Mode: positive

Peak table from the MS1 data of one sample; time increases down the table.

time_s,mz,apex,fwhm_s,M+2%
35,117.934,1.5e1,4,-
36,151.950,7.1e0,5,-
36,262.872,8.1e0,3,-
39,117.939,1.3e1,5,-
41,146.170,4.8e1,3,-
42,726.862,3.2e1,3,-
43,584.889,4.5e1,3,-
43,481.862,4.4e1,3,-
43,645.870,4.2e1,3,-
43,870.844,4.1e1,3,-
43,451.904,4.1e1,3,-
43,123.043,3.9e1,5,-
43,682.831,3.6e1,3,-
43,899.814,3.5e1,3,-
43,468.916,2.2e1,2,-
43,115.991,2.2e1,4,-
43,110.312,2.1e1,3,-
43,843.833,2.0e1,3,-
43,496.914,5.0e1,4,-
43,702.790,5.0e1,3,-
43,557.860,5.0e1,3,-
43,483.861,3.9e1,3,-
43,130.024,3.8e1,4,-
43,152.041,3.4e1,4,-
43,752.874,3.1e1,3,-
43,149.954,2.7e1,3,-
43,116.991,2.7e1,4,-
43,681.832,2.7e1,3,-
43,784.841,2.4e1,4,-
43,117.950,2.0e1,4,-
43,827.825,2.0e1,2,-
44,133.002,3.7e1,5,-
44,327.906,3.4e1,3,-
44,482.859,3.2e1,3,-
44,170.072,3.2e1,3,-
44,105.007,2.8e1,5,-
44,267.936,2.4e1,4,-
44,153.040,2.3e1,4,-
44,539.888,1.7e1,4,-
44,330.858,1.5e1,4,-
45,336.925,1.5e1,2,-
50,448.773,2.8e1,3,-
51,149.066,4.9e1,3,-
51,131.055,4.6e1,2,-
52,252.977,5.0e1,3,-
52,118.087,3.1e1,3,-
55,109.030,3.5e1,3,-
55,187.109,3.3e1,3,-
56,112.054,4.7e1,3,-
56,306.135,3.6e1,2,-
56,1751.535,3.6e1,3,-
56,245.112,2.8e1,3,-
56,708.214,3.5e1,2,-
56,305.146,3.4e1,4,-
56,354.105,1.7e1,3,-
57,264.022,4.9e1,4,-
57,805.189,4.4e1,6,-
57,509.041,2.9e1,7,-
58,175.123,2.1e1,4,-
59,227.017,4.2e1,3,-
59,133.059,1.2e1,3,-
59,318.911,1.1e1,4,-
59,897.067,2.5e1,3,-
59,278.046,1.5e1,4,-
60,212.845,2.3e1,4,-
61,995.049,2.8e1,5,-
61,102.054,1.9e1,3,-
62,797.138,3.3e1,4,-
62,576.098,1.3e1,4,-
62,500.116,6.1e0,4,-
62,495.019,2.7e1,4,-
63,396.043,3.1e1,11,-
63,275.996,2.7e1,10,-
63,138.054,2.1e1,5,-
63,553.065,1.6e1,6,-
63,133.063,1.4e1,10,-
63,128.955,1.2e1,3,-
63,798.148,1.3e1,4,-
63,736.990,5.1e0,6,-
64,396.034,3.4e1,8,-
64,836.142,1.6e1,5,-
64,861.122,1.1e1,3,-
64,165.054,1.9e1,4,-
65,261.041,2.2e1,7,-
65,113.969,1.0e1,5,-
65,184.072,8.1e0,3,-
66,463.077,2.4e1,5,-
66,141.961,1.4e1,3,-
67,384.091,1.8e1,4,-
67,110.014,7.1e0,9,-
67,631.154,6.8e0,4,-
67,113.030,5.7e0,6,-
67,127.041,2.3e1,4,-
67,138.058,2.1e1,5,-
67,105.111,1.3e1,5,-
69,242.999,4.7e1,6,-
70,503.016,5.3e0,3,-
70,102.059,1.4e1,8,-
71,157.013,2.5e1,6,-
71,128.952,8.1e0,6,-
